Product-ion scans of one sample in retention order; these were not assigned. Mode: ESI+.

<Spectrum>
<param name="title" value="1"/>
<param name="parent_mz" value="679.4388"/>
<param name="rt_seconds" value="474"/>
<mz_values>184.0745 197.0774 401.2251 423.2007 442.3913 483.3712 491.3329 505.3535 677.4394 679.4406</mz_values>
<intensity_values>472 389 306 441 259 259 482 793 1125 10000</intensity_values>
</Spectrum>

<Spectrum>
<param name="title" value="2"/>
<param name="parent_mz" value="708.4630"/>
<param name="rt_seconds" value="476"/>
<mz_values>303.0594 337.2442 435.3102 704.4746 705.4558 705.5173 705.9731 706.4661 706.5307 708.4622</mz_values>
<intensity_values>652 652 771 1522 8223 1482 1699 5298 889 10000</intensity_values>
</Spectrum>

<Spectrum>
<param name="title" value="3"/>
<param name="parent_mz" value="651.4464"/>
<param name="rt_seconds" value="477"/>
<mz_values>217.1158 311.2942 314.2295 398.2043 463.3394 492.3298 505.3527 648.4330 649.4237 651.4458</mz_values>
<intensity_values>591 503 481 558 755 547 646 842 2156 10000</intensity_values>
</Spectrum>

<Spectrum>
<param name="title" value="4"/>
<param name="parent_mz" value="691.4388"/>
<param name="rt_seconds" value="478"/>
<mz_values>209.0803 282.2740 435.1978 506.3571 687.9548 688.4483 688.4761 689.4199 689.5013 691.4396</mz_values>
<intensity_values>710 245 444 266 298 287 366 793 1071 10000</intensity_values>
</Spectrum>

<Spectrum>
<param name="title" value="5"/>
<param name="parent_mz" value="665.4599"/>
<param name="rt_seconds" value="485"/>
<mz_values>171.1025 184.0829 211.0943 409.2170 477.3552 478.3582 505.3524 662.4598 663.4582 665.4602</mz_values>
<intensity_values>140 170 165 723 441 165 162 198 346 10000</intensity_values>
</Spectrum>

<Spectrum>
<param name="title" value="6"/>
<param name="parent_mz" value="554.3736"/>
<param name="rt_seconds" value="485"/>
<mz_values>105.0688 270.1425 365.3228 424.3714 427.3082 551.3879 551.4324 551.6274 552.3992 554.3799</mz_values>
<intensity_values>743 829 771 771 829 3344 2114 1057 3600 10000</intensity_values>
</Spectrum>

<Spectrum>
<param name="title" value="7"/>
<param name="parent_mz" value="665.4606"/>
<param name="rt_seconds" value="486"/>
<mz_values>184.0742 387.2362 409.2125 455.3485 477.3615 506.3558 662.4390 662.5022 663.4691 665.4600</mz_values>
<intensity_values>219 178 325 188 331 212 229 246 594 10000</intensity_values>
</Spectrum>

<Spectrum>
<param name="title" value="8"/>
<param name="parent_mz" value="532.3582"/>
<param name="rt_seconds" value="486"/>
<mz_values>173.1586 175.1489 282.2795 297.1211 373.2986 511.3974 521.8734 529.3895 530.3831 532.3594</mz_values>
<intensity_values>991 811 991 811 811 1532 878 1396 856 10000</intensity_values>
</Spectrum>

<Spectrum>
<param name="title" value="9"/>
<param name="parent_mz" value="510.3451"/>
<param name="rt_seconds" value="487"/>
<mz_values>127.0871 133.0839 167.0884 222.1409 418.3540 467.3498 468.3536 507.3191 507.3739 510.3488</mz_values>
<intensity_values>714 1047 714 857 857 2142 1119 976 1500 10000</intensity_values>
</Spectrum>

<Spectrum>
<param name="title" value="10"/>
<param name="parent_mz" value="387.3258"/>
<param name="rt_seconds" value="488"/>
<mz_values>135.1183 177.1613 205.0834 261.2561 262.2543 273.1656 368.3425 385.2030 385.3002 387.3245</mz_values>
<intensity_values>1946 850 850 1479 1260 822 1288 850 2629 10000</intensity_values>
</Spectrum>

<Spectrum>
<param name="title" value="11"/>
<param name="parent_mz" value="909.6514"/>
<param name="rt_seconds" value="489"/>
<mz_values>337.1549 415.3523 467.3509 477.3520 490.3503 491.3483 657.3629 907.5342 907.6603 909.6464</mz_values>
<intensity_values>513 1179 1050 688 513 654 490 595 537 10000</intensity_values>
</Spectrum>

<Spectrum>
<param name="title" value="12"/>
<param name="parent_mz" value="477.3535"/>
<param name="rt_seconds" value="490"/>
<mz_values>283.2056 303.1806 310.1813 363.1922 379.3040 421.3759 433.3108 445.4035 475.3759 477.3534</mz_values>
<intensity_values>532 532 514 715 917 605 697 734 2898 10000</intensity_values>
</Spectrum>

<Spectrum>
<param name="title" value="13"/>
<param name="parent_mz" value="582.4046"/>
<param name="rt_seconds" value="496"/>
<mz_values>198.1344 209.1313 214.1583 243.1732 272.1928 331.1636 394.3454 493.9980 579.3691 582.3988</mz_values>
<intensity_values>441 429 588 453 613 380 368 404 380 10000</intensity_values>
</Spectrum>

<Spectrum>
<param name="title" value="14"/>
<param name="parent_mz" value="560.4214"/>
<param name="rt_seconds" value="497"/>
<mz_values>101.0697 115.1118 117.0903 173.1543 175.1318 188.0810 281.2977 282.2896 557.3230 557.4234</mz_values>
<intensity_values>2472 6909 8652 5957 6743 2642 10000 5845 2529 2642</intensity_values>
</Spectrum>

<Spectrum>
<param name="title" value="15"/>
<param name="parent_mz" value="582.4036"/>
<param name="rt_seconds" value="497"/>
<mz_values>149.1266 200.9817 214.1558 393.9770 485.3353 558.0128 579.3485 579.4825 579.9199 582.4026</mz_values>
<intensity_values>246 272 263 314 246 603 272 663 263 10000</intensity_values>
</Spectrum>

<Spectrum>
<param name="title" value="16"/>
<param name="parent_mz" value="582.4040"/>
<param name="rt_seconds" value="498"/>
<mz_values>124.0900 133.0832 173.0730 177.1081 557.9996 579.4005 579.4637 579.4980 580.4282 582.4053</mz_values>
<intensity_values>595 694 508 694 645 570 942 743 731 10000</intensity_values>
</Spectrum>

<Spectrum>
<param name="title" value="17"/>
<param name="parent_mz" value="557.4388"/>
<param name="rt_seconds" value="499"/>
<mz_values>173.1468 231.1737 279.2752 282.2800 423.3615 424.3655 554.4612 555.4039 555.4393 557.4368</mz_values>
<intensity_values>257 219 357 301 251 238 219 345 420 10000</intensity_values>
</Spectrum>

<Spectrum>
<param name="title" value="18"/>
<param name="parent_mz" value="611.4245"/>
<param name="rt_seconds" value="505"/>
<mz_values>131.0839 185.1309 193.1193 423.3788 590.4581 608.4008 609.4402 609.4874 609.7429 611.4237</mz_values>
<intensity_values>641 427 427 601 400 1002 775 641 641 10000</intensity_values>
</Spectrum>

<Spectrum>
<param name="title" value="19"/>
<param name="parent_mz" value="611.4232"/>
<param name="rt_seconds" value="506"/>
<mz_values>115.1145 144.0804 173.0824 215.1782 411.3568 423.3714 538.7487 608.4539 609.4420 611.4233</mz_values>
<intensity_values>316 323 444 346 399 451 293 368 556 10000</intensity_values>
</Spectrum>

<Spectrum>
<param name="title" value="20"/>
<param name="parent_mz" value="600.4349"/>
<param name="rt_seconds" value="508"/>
<mz_values>81.0324 115.1138 173.1550 185.1353 214.1558 233.1751 243.1750 244.1797 272.1895 429.2765</mz_values>
<intensity_values>3376 3218 7949 4133 10000 1766 5205 1766 1545 1924</intensity_values>
</Spectrum>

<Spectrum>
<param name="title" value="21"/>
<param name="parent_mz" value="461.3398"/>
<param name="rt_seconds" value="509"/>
<mz_values>135.1207 165.0511 403.3600 441.3781 444.3261 458.3785 459.2714 459.3246 459.3837 461.3423</mz_values>
<intensity_values>694 712 551 694 729 659 872 641 818 10000</intensity_values>
</Spectrum>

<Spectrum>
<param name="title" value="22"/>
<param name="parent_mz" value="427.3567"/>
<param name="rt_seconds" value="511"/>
<mz_values>133.0997 147.1181 205.1928 231.2091 331.2623 407.3641 408.3511 411.3611 425.2961 427.3589</mz_values>
<intensity_values>1240 1504 2031 1451 1610 1320 1267 1425 1663 10000</intensity_values>
</Spectrum>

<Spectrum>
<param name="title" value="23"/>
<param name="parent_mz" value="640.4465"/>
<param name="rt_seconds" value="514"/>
<mz_values>117.0891 185.1449 197.0839 291.1555 624.4772 630.4648 637.4310 637.4896 638.4720 640.4433</mz_values>
<intensity_values>562 562 671 808 534 507 1246 726 781 10000</intensity_values>
</Spectrum>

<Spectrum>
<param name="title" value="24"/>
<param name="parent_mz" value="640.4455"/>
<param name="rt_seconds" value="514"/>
<mz_values>211.0927 214.1546 301.2158 312.9977 441.2927 503.4445 589.2006 637.4332 638.4639 640.4457</mz_values>
<intensity_values>278 575 278 345 460 307 297 403 441 10000</intensity_values>
</Spectrum>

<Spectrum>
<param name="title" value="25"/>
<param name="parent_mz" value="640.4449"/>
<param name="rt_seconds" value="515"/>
<mz_values>133.0872 173.1539 197.1159 214.1513 272.7008 402.2186 637.4368 637.5379 638.4652 640.4481</mz_values>
<intensity_values>422 308 301 275 335 248 275 288 402 10000</intensity_values>
</Spectrum>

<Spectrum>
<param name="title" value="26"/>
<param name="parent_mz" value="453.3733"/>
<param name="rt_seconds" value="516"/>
<mz_values>85.0654 111.1021 123.1171 129.0628 165.0563 393.3346 435.3851 451.1973 451.3492 451.4601</mz_values>
<intensity_values>4406 4913 5591 5084 5252 4913 7792 4406 10000 5423</intensity_values>
</Spectrum>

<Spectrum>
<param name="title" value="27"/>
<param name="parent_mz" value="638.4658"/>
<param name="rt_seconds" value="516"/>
<mz_values>115.1115 121.1025 193.1541 243.1837 277.1311 429.3786 460.3116 635.4247 635.4778 636.4332</mz_values>
<intensity_values>10000 9019 6079 6274 9019 6470 8037 7842 8628 6470</intensity_values>
</Spectrum>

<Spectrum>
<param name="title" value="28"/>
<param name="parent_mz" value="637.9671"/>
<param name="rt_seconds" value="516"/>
<mz_values>115.1102 157.1231 169.0572 214.1543 243.1737 272.1969 634.4199 635.4525 635.6276 637.9673</mz_values>
<intensity_values>5947 5405 7026 10000 7163 9053 7026 5542 5811 6484</intensity_values>
</Spectrum>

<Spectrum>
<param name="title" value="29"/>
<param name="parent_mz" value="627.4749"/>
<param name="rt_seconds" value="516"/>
<mz_values>81.0304 115.1099 117.0900 173.1529 185.1345 214.1572 231.1951 369.2607 624.0363 625.0278</mz_values>
<intensity_values>1053 3435 1378 3015 2205 3257 1750 1151 10000 1296</intensity_values>
</Spectrum>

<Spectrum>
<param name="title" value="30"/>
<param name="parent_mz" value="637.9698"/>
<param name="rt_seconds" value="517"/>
<mz_values>117.0851 173.1531 214.1502 301.2243 396.3417 408.3720 532.4802 629.4380 635.4124 637.9655</mz_values>
<intensity_values>6924 6538 6538 9614 7310 6152 6152 7310 10000 7690</intensity_values>
</Spectrum>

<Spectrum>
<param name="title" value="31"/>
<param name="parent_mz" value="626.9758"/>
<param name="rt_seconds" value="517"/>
<mz_values>81.0309 115.1110 173.1495 185.1341 214.1545 243.1764 478.9931 623.0346 624.0361 625.0403</mz_values>
<intensity_values>1058 1559 1030 862 1160 1094 668 2886 10000 1559</intensity_values>
</Spectrum>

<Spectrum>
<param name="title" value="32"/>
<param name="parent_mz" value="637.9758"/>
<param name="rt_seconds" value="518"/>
<mz_values>114.0699 115.1094 173.1447 247.1652 282.2807 573.4830 635.3662 635.4471 636.4414 637.9762</mz_values>
<intensity_values>3999 3799 5298 4399 3401 3401 3999 7002 4500 10000</intensity_values>
</Spectrum>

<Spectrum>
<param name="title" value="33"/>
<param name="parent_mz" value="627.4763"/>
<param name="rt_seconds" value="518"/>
<mz_values>115.1124 117.0897 173.1504 185.1369 214.1534 231.1947 243.1755 272.6986 624.0356 625.0367</mz_values>
<intensity_values>3398 2581 2407 3127 5210 5459 2059 1761 10000 3921</intensity_values>
</Spectrum>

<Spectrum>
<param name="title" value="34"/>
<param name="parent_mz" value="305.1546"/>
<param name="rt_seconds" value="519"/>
<mz_values>135.0057 140.0580 148.9560 159.0801 201.8572 216.8654 238.1160 264.8885 303.1434 305.1577</mz_values>
<intensity_values>300 273 260 260 326 378 404 300 1432 10000</intensity_values>
</Spectrum>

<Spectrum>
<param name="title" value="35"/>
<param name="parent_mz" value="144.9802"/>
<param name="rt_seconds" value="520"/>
<mz_values>121.9645 123.9623 131.9605 144.9802</mz_values>
<intensity_values>10000 525 5317 3171</intensity_values>
</Spectrum>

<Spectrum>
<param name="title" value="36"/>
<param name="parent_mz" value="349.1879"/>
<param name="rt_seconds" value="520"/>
<mz_values>93.0711 126.0713 161.0332 179.0608 307.1953 333.2104 347.1802 347.3387 349.1835</mz_values>
<intensity_values>726 505 726 536 820 505 1072 883 10000</intensity_values>
</Spectrum>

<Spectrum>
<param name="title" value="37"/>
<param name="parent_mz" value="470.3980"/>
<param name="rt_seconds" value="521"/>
<mz_values>133.1016 161.0957 161.1321 185.1316 217.1536 411.3668 412.3633 429.3741 430.3704 431.3808</mz_values>
<intensity_values>369 654 411 679 360 1266 385 10000 2549 1031</intensity_values>
</Spectrum>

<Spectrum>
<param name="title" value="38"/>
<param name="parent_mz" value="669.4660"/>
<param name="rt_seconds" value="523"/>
<mz_values>108.0845 117.0920 195.1462 233.1325 261.2352 264.2688 309.2064 666.1915 666.4267 669.4659</mz_values>
<intensity_values>861 836 861 810 1013 962 911 861 1089 10000</intensity_values>
</Spectrum>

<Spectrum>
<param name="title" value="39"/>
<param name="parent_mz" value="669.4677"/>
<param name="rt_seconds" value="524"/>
<mz_values>172.0690 249.1523 272.2025 282.2849 283.2764 301.2179 479.4151 666.4333 666.9864 669.4691</mz_values>
<intensity_values>456 391 443 521 482 560 469 625 560 10000</intensity_values>
</Spectrum>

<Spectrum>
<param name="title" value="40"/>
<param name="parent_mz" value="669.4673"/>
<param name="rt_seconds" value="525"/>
<mz_values>173.0907 182.1534 184.0731 243.1756 273.1612 282.2766 571.8162 667.4047 667.4817 669.4661</mz_values>
<intensity_values>172 198 167 319 183 214 183 240 245 10000</intensity_values>
</Spectrum>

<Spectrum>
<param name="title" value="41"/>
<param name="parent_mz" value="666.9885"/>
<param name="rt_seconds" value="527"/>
<mz_values>115.1091 173.1515 175.1347 185.1371 272.7008 284.8071 572.0174 629.4756 663.5088 666.9828</mz_values>
<intensity_values>6709 8169 4634 10000 7319 7197 5854 5122 5244 9512</intensity_values>
</Spectrum>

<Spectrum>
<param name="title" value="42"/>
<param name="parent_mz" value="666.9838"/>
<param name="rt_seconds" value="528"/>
<mz_values>109.0503 173.1523 190.9076 197.1205 237.0334 327.0898 600.7601 651.5241 665.3837 665.4401</mz_values>
<intensity_values>3496 10000 2717 3496 3203 3591 3108 3689 3108 6797</intensity_values>
</Spectrum>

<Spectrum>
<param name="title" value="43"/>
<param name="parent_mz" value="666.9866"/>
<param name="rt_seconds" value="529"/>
<mz_values>101.0583 115.1018 177.0563 265.2735 284.8107 341.3063 496.2665 663.3914 665.4267 665.4603</mz_values>
<intensity_values>5882 10000 5293 5293 7840 5488 5293 8823 8627 9018</intensity_values>
</Spectrum>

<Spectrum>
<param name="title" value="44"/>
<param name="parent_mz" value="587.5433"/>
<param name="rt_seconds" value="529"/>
<mz_values>105.0691 139.0738 167.0971 384.9644 411.3602 412.3578 413.3697 558.0132 586.0057 587.5518</mz_values>
<intensity_values>753 870 706 729 5176 2423 800 2047 894 10000</intensity_values>
</Spectrum>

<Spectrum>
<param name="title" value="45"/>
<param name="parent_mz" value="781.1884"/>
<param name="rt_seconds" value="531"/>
<mz_values>186.1183 286.0325 355.0522 356.0703 357.0653 371.1020 372.1001 373.1046 779.5928 781.1881</mz_values>
<intensity_values>1484 1259 1968 1516 1677 3420 1677 1677 1420 10000</intensity_values>
</Spectrum>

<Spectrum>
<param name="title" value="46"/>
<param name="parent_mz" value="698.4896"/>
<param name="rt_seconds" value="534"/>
<mz_values>175.1365 233.1794 301.2136 357.1477 428.7454 533.8450 621.1577 661.6804 696.5003 698.4820</mz_values>
<intensity_values>617 815 765 716 667 667 642 593 593 10000</intensity_values>
</Spectrum>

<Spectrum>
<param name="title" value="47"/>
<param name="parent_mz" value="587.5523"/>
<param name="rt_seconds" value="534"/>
<mz_values>123.0418 196.1441 250.0963 264.9390 351.9539 419.1271 459.2656 558.0127 586.0416 587.5480</mz_values>
<intensity_values>491 506 506 549 564 650 491 1735 1648 10000</intensity_values>
</Spectrum>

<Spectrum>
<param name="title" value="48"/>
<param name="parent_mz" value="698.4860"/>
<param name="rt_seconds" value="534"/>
<mz_values>113.0753 181.9541 190.9034 191.8934 200.1239 297.2481 695.4542 695.9888 696.5076 698.4858</mz_values>
<intensity_values>403 379 972 462 415 379 699 427 427 10000</intensity_values>
</Spectrum>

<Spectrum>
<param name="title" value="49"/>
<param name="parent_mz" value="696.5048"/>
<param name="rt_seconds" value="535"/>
<mz_values>111.0568 115.0901 117.0949 173.1487 185.1375 190.9041 282.2161 602.4843 694.4702 696.4965</mz_values>
<intensity_values>6165 5164 6666 5164 9335 10000 5500 5332 5500 5332</intensity_values>
</Spectrum>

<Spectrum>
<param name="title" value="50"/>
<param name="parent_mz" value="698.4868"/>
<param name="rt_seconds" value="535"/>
<mz_values>115.1173 190.9070 214.1535 243.1728 447.2227 695.2253 695.4800 696.0000 696.5063 698.4890</mz_values>
<intensity_values>348 381 314 308 234 261 301 629 749 10000</intensity_values>
</Spectrum>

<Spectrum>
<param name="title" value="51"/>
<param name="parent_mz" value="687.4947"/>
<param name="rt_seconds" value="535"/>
<mz_values>115.1104 173.1515 185.1350 214.1558 231.1972 243.1726 255.1601 272.1989 543.3859 620.4427</mz_values>
<intensity_values>3137 4207 2656 10000 1621 3345 1897 2345 1621 1689</intensity_values>
</Spectrum>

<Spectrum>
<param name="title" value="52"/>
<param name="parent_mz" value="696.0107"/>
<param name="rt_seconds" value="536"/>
<mz_values>115.0699 195.1485 249.1634 305.8690 367.1552 391.9450 409.2616 676.9509 692.5093 692.6438</mz_values>
<intensity_values>7958 6527 6527 7958 7548 6937 7142 6732 7343 10000</intensity_values>
</Spectrum>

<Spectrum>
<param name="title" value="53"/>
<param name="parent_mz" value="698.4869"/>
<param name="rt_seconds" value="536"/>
<mz_values>128.1575 133.9728 243.1828 362.2334 531.0481 695.2332 695.4736 696.0134 696.5140 698.4865</mz_values>
<intensity_values>154 154 200 159 183 225 350 713 309 10000</intensity_values>
</Spectrum>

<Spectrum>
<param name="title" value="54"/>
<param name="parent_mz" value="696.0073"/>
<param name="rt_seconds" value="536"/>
<mz_values>109.1025 175.1331 190.9024 197.0828 245.0716 273.1579 526.1898 691.4338 693.7196 696.0058</mz_values>
<intensity_values>8569 5078 4443 5078 4602 4602 5713 4602 4919 10000</intensity_values>
</Spectrum>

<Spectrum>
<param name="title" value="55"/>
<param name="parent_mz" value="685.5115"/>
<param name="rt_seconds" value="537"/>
<mz_values>81.0303 115.1118 117.0881 173.1543 185.1327 214.1553 243.1763 272.1974 301.2160 330.2450</mz_values>
<intensity_values>4983 3987 2474 5737 3093 10000 6118 3987 2096 2166</intensity_values>
</Spectrum>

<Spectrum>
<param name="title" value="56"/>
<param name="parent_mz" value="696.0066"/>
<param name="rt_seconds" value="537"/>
<mz_values>108.0844 173.1492 181.0847 190.9020 224.0695 272.2059 545.3614 650.9940 693.4310 696.0120</mz_values>
<intensity_values>8770 5615 4932 7261 5205 5068 7261 4795 5205 10000</intensity_values>
</Spectrum>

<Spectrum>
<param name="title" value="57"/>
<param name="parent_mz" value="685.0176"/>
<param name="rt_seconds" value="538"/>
<mz_values>81.0309 115.1125 173.1535 185.1344 214.1577 231.1936 243.1754 272.1962 301.2189 683.4679</mz_values>
<intensity_values>4817 3621 10000 4668 4062 2390 4082 3345 2297 2372</intensity_values>
</Spectrum>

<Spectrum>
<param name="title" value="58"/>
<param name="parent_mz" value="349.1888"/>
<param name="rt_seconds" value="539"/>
<mz_values>101.0976 152.0967 182.1216 190.8983 231.1710 237.2238 248.1208 329.2478 347.1819 347.2610</mz_values>
<intensity_values>4892 4254 4041 4679 4041 3617 4041 6383 10000 5531</intensity_values>
</Spectrum>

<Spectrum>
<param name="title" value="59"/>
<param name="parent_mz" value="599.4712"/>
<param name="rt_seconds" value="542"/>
<mz_values>123.0484 135.0822 190.8998 295.1821 317.1680 339.1258 411.3641 412.3709 484.6612 558.0083</mz_values>
<intensity_values>712 660 792 712 1108 660 10000 3589 660 739</intensity_values>
</Spectrum>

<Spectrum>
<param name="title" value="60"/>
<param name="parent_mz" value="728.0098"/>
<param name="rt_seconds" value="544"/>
<mz_values>87.0440 166.1231 173.1515 219.0038 283.1910 309.3083 583.2601 725.4777 725.5307 728.0156</mz_values>
<intensity_values>1299 1471 1299 1341 1601 1471 1558 2425 2683 10000</intensity_values>
</Spectrum>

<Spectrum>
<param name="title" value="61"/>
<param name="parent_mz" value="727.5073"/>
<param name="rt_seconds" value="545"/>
<mz_values>85.0983 137.1054 235.0975 325.2130 402.7445 443.3090 523.3276 725.0303 725.6375 727.5049</mz_values>
<intensity_values>444 473 759 473 544 444 487 931 530 10000</intensity_values>
</Spectrum>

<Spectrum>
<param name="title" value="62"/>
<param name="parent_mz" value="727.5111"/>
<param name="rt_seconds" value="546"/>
<mz_values>101.1049 115.1105 233.1936 272.6953 325.2243 679.4619 725.0388 725.4825 725.5261 727.5075</mz_values>
<intensity_values>279 425 352 330 286 337 836 293 374 10000</intensity_values>
</Spectrum>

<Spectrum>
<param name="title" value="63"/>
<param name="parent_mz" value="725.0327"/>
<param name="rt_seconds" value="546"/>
<mz_values>108.0852 173.1520 189.1161 190.9001 197.1109 317.8884 503.0221 721.6013 723.4885 725.0231</mz_values>
<intensity_values>3704 5186 3828 4443 3579 3950 3950 6421 3828 10000</intensity_values>
</Spectrum>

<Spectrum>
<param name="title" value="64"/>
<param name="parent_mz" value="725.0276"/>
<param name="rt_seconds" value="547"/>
<mz_values>173.1526 175.1261 198.0995 198.1279 215.1508 301.2154 439.3702 459.1191 650.4231 723.4957</mz_values>
<intensity_values>7256 6665 6472 6077 6864 8824 6864 5881 6864 10000</intensity_values>
</Spectrum>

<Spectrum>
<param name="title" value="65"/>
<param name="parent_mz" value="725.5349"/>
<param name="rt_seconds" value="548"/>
<mz_values>115.1104 117.0897 135.1144 209.0810 215.1465 323.8984 359.2495 372.2723 717.4995 725.5276</mz_values>
<intensity_values>7729 10000 4546 4697 6211 5151 4395 5908 4546 5000</intensity_values>
</Spectrum>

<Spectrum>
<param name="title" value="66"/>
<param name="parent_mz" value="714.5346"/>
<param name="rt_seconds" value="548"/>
<mz_values>81.0301 115.1102 173.1528 174.1524 185.1315 214.1545 233.1702 243.1791 272.1958 272.7017</mz_values>
<intensity_values>2408 2944 10000 1805 3945 5220 1705 3579 5952 3076</intensity_values>
</Spectrum>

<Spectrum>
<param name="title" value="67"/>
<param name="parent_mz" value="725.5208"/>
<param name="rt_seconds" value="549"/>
<mz_values>81.0296 166.1315 173.1550 193.1346 291.2193 429.2763 495.2569 557.0406 646.9019 663.4482</mz_values>
<intensity_values>6888 7559 10000 8223 7109 7109 7109 7559 9557 8001</intensity_values>
</Spectrum>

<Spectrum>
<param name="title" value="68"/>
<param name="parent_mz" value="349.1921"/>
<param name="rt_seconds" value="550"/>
<mz_values>90.9774 117.9616 145.9553 153.0898 194.1286 196.0373 207.0934 209.0739 293.1352 347.1816</mz_values>
<intensity_values>10000 8064 6775 7098 9029 8064 6775 6775 6775 8387</intensity_values>
</Spectrum>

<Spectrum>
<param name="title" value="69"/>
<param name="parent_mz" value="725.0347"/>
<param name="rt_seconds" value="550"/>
<mz_values>207.1278 215.1554 243.1737 297.1654 483.3741 602.3918 700.0631 719.5080 721.6486 723.3245</mz_values>
<intensity_values>6818 6364 9318 6136 6818 8182 7955 6591 6818 10000</intensity_values>
</Spectrum>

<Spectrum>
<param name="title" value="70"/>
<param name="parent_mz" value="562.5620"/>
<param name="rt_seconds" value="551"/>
<mz_values>194.9960 259.1069 281.2484 281.2957 282.2814 283.2722 310.3130 324.3417 560.9988 562.5674</mz_values>
<intensity_values>563 610 634 3872 4766 916 869 751 681 10000</intensity_values>
</Spectrum>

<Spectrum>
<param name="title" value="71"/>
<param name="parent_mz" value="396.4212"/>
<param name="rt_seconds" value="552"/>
<mz_values>101.0627 157.1003 172.1703 228.1914 237.2649 263.1974 332.9577 338.1841 382.0821 396.4210</mz_values>
<intensity_values>1765 1337 1818 1711 2085 1444 1979 1498 1604 10000</intensity_values>
</Spectrum>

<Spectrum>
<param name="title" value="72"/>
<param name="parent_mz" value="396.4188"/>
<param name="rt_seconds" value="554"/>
<mz_values>81.0709 109.1002 123.0394 155.0914 172.1693 227.0522 259.2024 279.0798 394.2163 396.4176</mz_values>
<intensity_values>1049 1169 1129 1532 1049 1049 1049 1210 1331 10000</intensity_values>
</Spectrum>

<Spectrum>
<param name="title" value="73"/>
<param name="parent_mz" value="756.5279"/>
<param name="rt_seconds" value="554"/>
<mz_values>82.0413 360.2596 669.9473 753.0034 753.1450 753.5910 753.7581 754.0283 754.5622 756.5292</mz_values>
<intensity_values>1020 991 1133 1161 1304 963 1445 1218 963 10000</intensity_values>
</Spectrum>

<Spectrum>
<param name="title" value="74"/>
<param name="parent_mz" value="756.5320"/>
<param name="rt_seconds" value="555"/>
<mz_values>269.1865 421.9791 545.3652 753.2681 753.5291 753.6135 753.7879 754.0416 754.5396 756.5292</mz_values>
<intensity_values>751 670 690 1014 892 1014 710 2373 771 10000</intensity_values>
</Spectrum>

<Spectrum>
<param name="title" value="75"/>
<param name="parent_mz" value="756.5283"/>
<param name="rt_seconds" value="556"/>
<mz_values>115.1122 215.1483 232.9719 249.1521 749.1652 753.1893 753.2627 754.0408 754.5425 756.5284</mz_values>
<intensity_values>640 396 324 297 333 342 423 1279 1081 10000</intensity_values>
</Spectrum>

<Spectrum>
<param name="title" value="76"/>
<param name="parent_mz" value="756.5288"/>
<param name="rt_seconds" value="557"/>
<mz_values>149.0513 231.1838 293.6946 299.8756 679.4572 753.5175 753.6279 754.0453 754.5604 756.5316</mz_values>
<intensity_values>346 395 500 337 308 462 337 1184 1078 10000</intensity_values>
</Spectrum>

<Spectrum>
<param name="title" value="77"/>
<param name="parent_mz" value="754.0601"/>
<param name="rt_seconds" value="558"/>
<mz_values>101.0963 108.0882 117.0888 127.0848 166.1389 223.1280 383.3308 478.5304 653.5609 669.0707</mz_values>
<intensity_values>10000 8650 7689 5960 7881 6153 6729 5384 6921 5384</intensity_values>
</Spectrum>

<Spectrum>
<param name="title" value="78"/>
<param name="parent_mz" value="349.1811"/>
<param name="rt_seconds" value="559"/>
<mz_values>101.0586 107.0811 109.0994 151.0952 179.0942 234.8765 287.6956 331.1908 347.1895 349.1857</mz_values>
<intensity_values>554 765 634 660 818 660 739 554 923 10000</intensity_values>
</Spectrum>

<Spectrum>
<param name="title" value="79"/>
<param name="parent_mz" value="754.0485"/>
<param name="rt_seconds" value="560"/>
<mz_values>99.0820 117.0917 186.1162 215.1257 251.1630 283.2626 496.3258 545.3713 679.4672 751.2763</mz_values>
<intensity_values>6819 10000 9548 6363 7726 6593 6593 8637 8185 6819</intensity_values>
</Spectrum>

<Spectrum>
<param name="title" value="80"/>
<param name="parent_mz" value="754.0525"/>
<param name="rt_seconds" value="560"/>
<mz_values>97.0663 166.1309 196.1488 214.1541 243.1767 291.1252 294.1336 339.2230 407.4051 633.2117</mz_values>
<intensity_values>7673 6278 10000 6974 7673 7209 6974 7438 6742 6974</intensity_values>
</Spectrum>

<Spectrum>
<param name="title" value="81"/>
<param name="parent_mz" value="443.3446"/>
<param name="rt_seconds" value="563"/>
<mz_values>165.1130 191.1806 210.0865 231.9859 257.1103 276.9588 355.2104 357.1632 441.3250 443.3398</mz_values>
<intensity_values>887 1024 922 1092 1092 1092 1126 1570 2593 10000</intensity_values>
</Spectrum>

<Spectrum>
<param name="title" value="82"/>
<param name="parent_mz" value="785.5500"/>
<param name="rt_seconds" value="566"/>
<mz_values>117.0847 270.0881 283.1098 615.7172 699.8195 770.9346 782.5181 782.6005 783.0936 785.5488</mz_values>
<intensity_values>703 911 729 703 781 911 964 677 1146 10000</intensity_values>
</Spectrum>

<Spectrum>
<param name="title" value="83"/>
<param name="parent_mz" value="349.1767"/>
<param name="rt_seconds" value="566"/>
<mz_values>85.1064 110.0393 168.9548 180.0957 224.1021 247.1032 293.1361 347.2074 347.2515 347.3323</mz_values>
<intensity_values>10000 6786 7855 8214 6427 8923 10000 8573 6786 6786</intensity_values>
</Spectrum>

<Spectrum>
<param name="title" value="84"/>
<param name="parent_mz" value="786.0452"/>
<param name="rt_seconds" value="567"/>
<mz_values>115.0992 173.0648 175.1357 215.1193 233.1311 279.1257 321.0077 783.0795 783.5630 786.0466</mz_values>
<intensity_values>1295 1093 1579 1902 1660 1458 1417 1984 2754 10000</intensity_values>
</Spectrum>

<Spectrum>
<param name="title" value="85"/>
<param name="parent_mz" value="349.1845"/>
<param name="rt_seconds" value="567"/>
<mz_values>89.0552 115.0570 249.1358 272.1298 289.1184 333.1519 347.1755 347.2679 349.1797</mz_values>
<intensity_values>319 390 355 443 284 284 1135 284 10000</intensity_values>
</Spectrum>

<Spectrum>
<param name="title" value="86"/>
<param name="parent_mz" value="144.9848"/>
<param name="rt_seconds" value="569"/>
<mz_values>103.9552 114.9727 118.9366 121.9652 122.9682 123.9637 131.9603 132.9603 133.9622 144.9810</mz_values>
<intensity_values>155 379 175 10000 165 884 4553 359 272 3252</intensity_values>
</Spectrum>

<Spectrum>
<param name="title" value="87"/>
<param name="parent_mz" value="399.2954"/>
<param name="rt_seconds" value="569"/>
<mz_values>83.0863 114.0500 161.0196 234.0932 244.1149 293.1411 336.9689 359.9828 397.2122 397.3038</mz_values>
<intensity_values>6665 6154 7692 5899 6923 5899 6923 5899 10000 9489</intensity_values>
</Spectrum>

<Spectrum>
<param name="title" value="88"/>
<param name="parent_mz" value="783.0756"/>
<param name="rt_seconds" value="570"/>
<mz_values>109.0734 281.1447 301.2535 330.2369 720.0736 740.7516 779.5122 779.5740 781.5276 783.0704</mz_values>
<intensity_values>5254 4407 4407 4746 5254 5762 6777 4915 9321 10000</intensity_values>
</Spectrum>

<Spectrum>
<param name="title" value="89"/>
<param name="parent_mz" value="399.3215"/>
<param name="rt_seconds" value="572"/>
<mz_values>165.9504 187.9806 234.0983 266.1066 322.1024 366.9982 367.9956 378.0090 397.1868 397.2945</mz_values>
<intensity_values>4342 3948 4210 3684 3684 4080 10000 6712 4342 7632</intensity_values>
</Spectrum>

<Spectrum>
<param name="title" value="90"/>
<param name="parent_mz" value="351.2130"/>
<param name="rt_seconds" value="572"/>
<mz_values>165.0486 223.0835 262.1516 289.1527 307.1500 349.1457 349.1835 349.2368 349.3578 351.2086</mz_values>
<intensity_values>535 789 901 591 648 1803 10000 676 676 3323</intensity_values>
</Spectrum>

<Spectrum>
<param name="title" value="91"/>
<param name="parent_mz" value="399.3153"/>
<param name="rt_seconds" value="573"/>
<mz_values>82.9407 91.0528 148.9652 160.9848 175.0435 299.1590 341.2102 397.2923 397.3273 399.3108</mz_values>
<intensity_values>859 626 975 905 649 673 673 1741 603 10000</intensity_values>
</Spectrum>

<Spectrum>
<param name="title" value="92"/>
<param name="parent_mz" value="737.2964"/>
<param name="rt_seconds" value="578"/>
<mz_values>108.0814 175.1381 206.1382 409.9509 415.9424 525.3749 569.3843 570.3904 661.9912 735.5557</mz_values>
<intensity_values>848 900 823 951 925 823 10000 3213 1080 848</intensity_values>
</Spectrum>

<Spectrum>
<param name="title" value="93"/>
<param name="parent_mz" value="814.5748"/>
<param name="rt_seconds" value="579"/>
<mz_values>99.1109 273.1939 353.0015 417.7999 478.3300 768.5234 811.5889 812.0671 812.5690 814.5722</mz_values>
<intensity_values>698 590 573 590 555 501 608 769 537 10000</intensity_values>
</Spectrum>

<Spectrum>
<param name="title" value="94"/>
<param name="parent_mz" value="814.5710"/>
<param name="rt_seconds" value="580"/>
<mz_values>302.2127 330.9369 349.7617 350.2011 427.4058 437.0142 517.3508 543.4099 728.4888 814.5698</mz_values>
<intensity_values>437 366 451 437 380 465 451 606 366 10000</intensity_values>
</Spectrum>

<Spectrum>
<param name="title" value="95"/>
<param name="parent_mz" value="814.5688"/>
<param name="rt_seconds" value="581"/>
<mz_values>158.1311 237.1131 244.1632 445.3275 476.3383 669.3168 795.5599 811.4319 812.0984 814.5710</mz_values>
<intensity_values>429 453 383 371 418 383 418 511 557 10000</intensity_values>
</Spectrum>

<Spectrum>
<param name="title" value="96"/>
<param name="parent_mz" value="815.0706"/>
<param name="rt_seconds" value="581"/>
<mz_values>117.0822 243.1794 305.8717 453.2076 804.0872 812.0898 812.6238 812.8937 813.0786 815.0724</mz_values>
<intensity_values>562 422 378 422 378 508 551 411 692 10000</intensity_values>
</Spectrum>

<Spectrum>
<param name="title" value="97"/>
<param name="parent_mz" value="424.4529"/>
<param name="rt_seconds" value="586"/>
<mz_values>80.9464 123.0382 153.0415 193.0511 195.0949 256.1324 327.2757 356.0509 413.2784 424.4502</mz_values>
<intensity_values>773 663 801 663 773 801 1133 690 939 10000</intensity_values>
</Spectrum>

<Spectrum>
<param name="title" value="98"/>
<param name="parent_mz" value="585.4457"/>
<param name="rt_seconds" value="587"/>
<mz_values>80.9477 95.0497 173.0806 222.0791 250.8699 365.1852 558.0286 583.2909 583.3865 585.4504</mz_values>
<intensity_values>1381 817 1493 845 1240 817 1381 1042 1183 10000</intensity_values>
</Spectrum>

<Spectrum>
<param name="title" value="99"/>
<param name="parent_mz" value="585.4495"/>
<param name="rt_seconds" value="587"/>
<mz_values>181.1237 209.0798 247.0526 251.0521 279.1584 339.1453 371.2453 564.5718 583.3776 585.4520</mz_values>
<intensity_values>1074 1074 932 847 847 1271 989 904 961 10000</intensity_values>
</Spectrum>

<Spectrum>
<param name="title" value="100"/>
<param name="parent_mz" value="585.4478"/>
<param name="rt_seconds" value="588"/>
<mz_values>144.9495 179.1429 182.8576 190.9024 268.0401 367.7996 558.0188 582.3373 583.4874 585.4523</mz_values>
<intensity_values>298 309 333 571 381 512 845 345 512 10000</intensity_values>
</Spectrum>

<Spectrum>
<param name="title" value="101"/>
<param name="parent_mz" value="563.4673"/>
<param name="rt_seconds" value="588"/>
<mz_values>191.1054 209.1174 237.1118 238.1183 281.2927 282.2744 293.1763 507.4051 508.4081 563.4639</mz_values>
<intensity_values>2953 5945 10000 2915 7092 4688 4688 3820 2836 7759</intensity_values>
</Spectrum>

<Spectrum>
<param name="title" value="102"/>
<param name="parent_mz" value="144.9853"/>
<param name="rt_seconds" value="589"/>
<mz_values>103.9589 121.9660 122.9763 123.9637 126.9653 131.9610 132.9629 133.9612</mz_values>
<intensity_values>200 10000 210 601 181 4741 267 849</intensity_values>
</Spectrum>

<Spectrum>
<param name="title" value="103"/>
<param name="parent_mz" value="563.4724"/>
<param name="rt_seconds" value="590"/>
<mz_values>139.0788 191.1017 209.1142 237.1151 251.1235 281.2910 282.2818 283.3005 293.1788 563.4648</mz_values>
<intensity_values>1847 2065 6901 5654 2065 8043 10000 2119 5055 3913</intensity_values>
</Spectrum>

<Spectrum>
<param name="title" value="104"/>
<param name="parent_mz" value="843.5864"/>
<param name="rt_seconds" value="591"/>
<mz_values>117.0908 293.2055 543.0001 840.0672 840.3444 841.1292 841.3278 841.6070 841.6741 843.5901</mz_values>
<intensity_values>1171 825 1041 868 2517 1301 803 2191 1128 10000</intensity_values>
</Spectrum>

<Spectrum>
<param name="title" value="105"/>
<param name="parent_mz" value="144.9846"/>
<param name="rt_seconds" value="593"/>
<mz_values>85.9453 103.9549 104.0754 116.9490 121.9655 122.9611 123.9657 127.9713 131.9611 144.9810</mz_values>
<intensity_values>140 177 214 118 10000 222 244 177 4534 3625</intensity_values>
</Spectrum>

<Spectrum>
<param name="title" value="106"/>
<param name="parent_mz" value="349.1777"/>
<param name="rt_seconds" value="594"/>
<mz_values>107.0870 125.0963 166.0531 209.0203 224.9567 233.1122 235.1304 347.1839 347.3113 347.3423</mz_values>
<intensity_values>6152 5640 5898 10000 7436 5386 5640 9229 6152 5898</intensity_values>
</Spectrum>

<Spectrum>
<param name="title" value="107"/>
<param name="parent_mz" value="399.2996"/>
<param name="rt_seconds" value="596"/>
<mz_values>115.9635 117.9596 121.1066 161.1271 237.1184 300.9622 329.9812 357.9833 368.9995 387.0124</mz_values>
<intensity_values>9167 10000 4584 3125 3230 3646 3021 4374 3541 3541</intensity_values>
</Spectrum>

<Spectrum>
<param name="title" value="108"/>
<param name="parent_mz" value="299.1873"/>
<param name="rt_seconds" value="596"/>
<mz_values>109.0970 129.9816 132.9787 133.0911 169.0110 198.9652 245.1469 245.9033 253.9265 299.1832</mz_values>
<intensity_values>795 629 729 596 894 629 563 563 927 10000</intensity_values>
</Spectrum>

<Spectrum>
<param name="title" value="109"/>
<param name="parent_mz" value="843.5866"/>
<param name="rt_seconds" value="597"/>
<mz_values>389.1593 766.2968 840.3114 840.5290 840.5748 840.8261 841.0657 841.1226 841.6110 843.5952</mz_values>
<intensity_values>920 1017 1743 1041 992 2445 944 799 1453 10000</intensity_values>
</Spectrum>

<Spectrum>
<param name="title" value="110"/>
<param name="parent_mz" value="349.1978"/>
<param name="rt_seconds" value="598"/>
<mz_values>121.0407 139.0346 140.0769 249.1459 289.0778 289.1881 293.1656 347.1472 347.1808 347.2253</mz_values>
<intensity_values>5366 5856 7320 5366 8294 7811 5366 10000 8784 7811</intensity_values>
</Spectrum>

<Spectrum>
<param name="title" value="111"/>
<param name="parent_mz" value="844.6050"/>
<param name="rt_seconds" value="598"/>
<mz_values>213.0107 512.9843 563.3737 837.3018 840.1893 840.3366 841.5871 842.1049 842.6384 844.5985</mz_values>
<intensity_values>2158 2354 2484 2092 2354 4183 5164 6862 2614 10000</intensity_values>
</Spectrum>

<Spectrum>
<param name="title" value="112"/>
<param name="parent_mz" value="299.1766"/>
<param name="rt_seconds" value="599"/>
<mz_values>89.0556 134.0599 177.0939 192.1498 215.8860 234.0272 239.1340 253.1789 265.1197 268.1112</mz_values>
<intensity_values>5714 5714 6190 6905 6429 6667 5714 10000 6429 6905</intensity_values>
</Spectrum>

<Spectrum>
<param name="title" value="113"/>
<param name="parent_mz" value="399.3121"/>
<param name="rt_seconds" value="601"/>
<mz_values>179.1015 207.1008 224.9816 290.0703 333.1720 353.6812 379.0042 397.2966 397.4187 399.3098</mz_values>
<intensity_values>465 646 465 555 480 480 706 1277 901 10000</intensity_values>
</Spectrum>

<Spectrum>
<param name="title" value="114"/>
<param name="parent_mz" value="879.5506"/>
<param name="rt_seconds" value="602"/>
<mz_values>119.0465 217.1048 218.1083 223.0899 257.9599 311.1385 436.9312 454.9770 877.4177 877.6367</mz_values>
<intensity_values>671 10000 1312 612 991 699 612 991 641 2186</intensity_values>
</Spectrum>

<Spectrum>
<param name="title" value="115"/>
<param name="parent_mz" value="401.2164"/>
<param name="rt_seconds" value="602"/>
<mz_values>121.1014 164.9523 352.6803 353.1790 353.6754 354.1817 371.9696 378.0010 389.7038 399.3086</mz_values>
<intensity_values>640 544 1504 720 608 544 608 816 576 10000</intensity_values>
</Spectrum>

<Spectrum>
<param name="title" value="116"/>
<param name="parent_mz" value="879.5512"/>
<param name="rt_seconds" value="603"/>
<mz_values>173.0738 197.0770 217.0632 217.1056 218.1107 251.1271 421.0173 518.9608 757.0281 877.6409</mz_values>
<intensity_values>485 503 754 10000 1687 754 485 467 467 1454</intensity_values>
</Spectrum>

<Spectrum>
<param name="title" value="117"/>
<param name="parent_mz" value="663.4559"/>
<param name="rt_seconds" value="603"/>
<mz_values>327.0741 383.1414 439.2031 495.2689 496.2699 551.3305 552.3338 607.3962 608.3950 663.4569</mz_values>
<intensity_values>1493 2155 4011 4924 1698 1418 1660 2090 1819 10000</intensity_values>
</Spectrum>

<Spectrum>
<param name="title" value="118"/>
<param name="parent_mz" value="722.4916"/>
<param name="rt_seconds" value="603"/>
<mz_values>439.2073 495.2661 496.2592 551.3297 552.3286 607.3879 663.4507 664.4615 685.4353 686.4385</mz_values>
<intensity_values>487 1418 389 1040 461 692 1306 881 10000 2532</intensity_values>
</Spectrum>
